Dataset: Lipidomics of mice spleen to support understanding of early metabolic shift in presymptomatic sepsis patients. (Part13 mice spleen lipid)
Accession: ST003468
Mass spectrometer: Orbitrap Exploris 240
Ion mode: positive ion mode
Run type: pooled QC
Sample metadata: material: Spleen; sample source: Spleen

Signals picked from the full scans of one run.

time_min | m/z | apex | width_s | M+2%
2.37 | 670.157 | 4.7e5 | 5 | -
2.37 | 630.171 | 4.7e5 | 4 | 37
2.38 | 760.256 | 6.1e5 | 6 | 54
2.38 | 431.068 | 5.4e5 | 10 | -
2.39 | 466.426 | 7.0e5 | 5 | -
2.40 | 597.116 | 4.8e6 | 5 | 41
2.40 | 579.105 | 2.2e6 | 7 | 37
2.42 | 718.172 | 2.1e6 | 4 | 56
2.42 | 746.203 | 8.9e5 | 3 | 46
2.42 | 359.028 | 6.0e5 | 5 | 18
2.42 | 300.061 | 5.8e5 | 7 | -
2.44 | 596.223 | 3.6e6 | 5 | 31
2.44 | 299.062 | 2.7e6 | 5 | -
2.44 | 357.049 | 1.5e6 | 4 | 18
2.44 | 610.238 | 7.0e5 | 4 | 36
2.44 | 568.191 | 6.8e5 | 4 | 35
2.44 | 489.146 | 6.7e5 | 4 | 29
2.44 | 433.084 | 6.1e5 | 4 | -
2.44 | 241.074 | 4.8e5 | 4 | -
2.45 | 559.131 | 3.5e6 | 4 | 33
2.45 | 575.105 | 2.7e6 | 4 | 39
2.45 | 459.416 | 2.2e6 | 4 | 6
2.45 | 228.196 | 2.1e6 | 4 | -
2.45 | 431.384 | 2.0e6 | 4 | 6
2.45 | 298.082 | 6.9e5 | 7 | -
2.45 | 244.191 | 6.3e5 | 4 | -
2.45 | 250.178 | 5.9e5 | 4 | -
2.47 | 484.436 | 8.5e5 | 5 | -
2.51 | 704.192 | 2.5e6 | 6 | 51
2.52 | 387.133 | 4.9e5 | 5 | 19
2.56 | 614.143 | 5.4e6 | 5 | 40
2.56 | 597.116 | 4.0e6 | 5 | 38
2.56 | 642.174 | 2.1e6 | 5 | 48
2.56 | 658.207 | 4.7e5 | 4 | 45
2.60 | 429.089 | 5.4e6 | 5 | 23
2.60 | 469.081 | 4.6e6 | 5 | 23
2.60 | 464.126 | 4.3e6 | 5 | 23
2.60 | 485.055 | 1.5e6 | 5 | 34
2.60 | 547.402 | 6.7e5 | 5 | 14
2.60 | 431.068 | 6.6e5 | 7 | -
2.64 | 340.394 | 5.7e5 | 5 | -
2.65 | 521.137 | 1.0e6 | 5 | 12
2.65 | 706.191 | 7.8e5 | 7 | -
2.65 | 461.115 | 6.6e5 | 4 | 18
2.67 | 410.399 | 1.6e6 | 5 | 4
2.69 | 690.140 | 1.7e6 | 4 | 50
2.73 | 297.279 | 5.6e5 | 4 | -
2.74 | 530.376 | 9.2e5 | 4 | 7
2.74 | 614.179 | 6.9e5 | 5 | 43
2.80 | 357.049 | 5.2e5 | 5 | 15
2.81 | 519.139 | 3.4e6 | 5 | 32
2.81 | 584.206 | 1.5e6 | 6 | -
2.81 | 559.131 | 9.2e5 | 5 | 28
2.81 | 575.105 | 8.6e5 | 6 | 41
2.85 | 614.142 | 2.0e6 | 4 | 42
2.85 | 704.191 | 1.2e6 | 5 | 49
2.85 | 642.175 | 4.8e5 | 3 | -
2.91 | 635.189 | 5.0e6 | 6 | -
2.91 | 685.258 | 3.5e6 | 9 | -
2.93 | 375.095 | 6.1e6 | 5 | -
2.93 | 577.126 | 4.8e6 | 5 | -
2.93 | 248.059 | 4.4e6 | 7 | -
2.93 | 308.025 | 3.0e6 | 4 | -
2.93 | 449.115 | 2.8e6 | 6 | -
2.93 | 226.042 | 2.3e6 | 6 | -
2.93 | 227.449 | 1.8e6 | 8 | -
2.94 | 642.210 | 4.4e6 | 12 | -
2.94 | 281.052 | 4.4e6 | 5 | -
2.94 | 315.093 | 3.5e6 | 5 | -
2.94 | 672.203 | 2.7e6 | 6 | -
2.95 | 268.978 | 6.3e6 | 6 | -
2.95 | 359.028 | 5.9e6 | 5 | -
2.95 | 207.033 | 5.7e6 | 6 | -
2.95 | 391.109 | 5.2e6 | 6 | -
2.95 | 669.219 | 2.6e6 | 8 | -
2.97 | 684.258 | 4.7e6 | 11 | -
2.98 | 672.241 | 6.6e6 | 10 | -
3.02 | 1015.420 | 8.3e5 | 3 | -
3.03 | 642.174 | 1.9e6 | 5 | -
3.03 | 643.174 | 1.3e6 | 5 | -
3.03 | 312.362 | 1.2e6 | 3 | -
3.03 | 994.490 | 7.2e5 | 3 | -
3.04 | 588.418 | 2.7e6 | 3 | -
3.04 | 704.191 | 1.3e6 | 3 | 53
3.04 | 515.329 | 1.3e6 | 4 | -
3.04 | 599.115 | 7.1e5 | 3 | -
3.05 | 616.140 | 6.9e6 | 5 | 16
3.05 | 579.105 | 2.0e6 | 5 | -
3.05 | 581.104 | 8.1e5 | 3 | -
3.06 | 385.117 | 9.4e5 | 3 | -
3.06 | 760.256 | 9.2e5 | 4 | 55
3.06 | 644.172 | 8.3e5 | 4 | -
3.06 | 732.223 | 8.2e5 | 3 | 46
3.06 | 854.210 | 8.0e5 | 3 | -
3.06 | 659.482 | 7.0e5 | 3 | -
3.09 | 688.161 | 6.1e6 | 5 | 49
3.09 | 671.135 | 5.0e6 | 4 | 43
3.09 | 716.193 | 1.2e6 | 3 | -
3.09 | 778.210 | 1.2e6 | 6 | -
3.09 | 744.224 | 1.1e6 | 3 | -
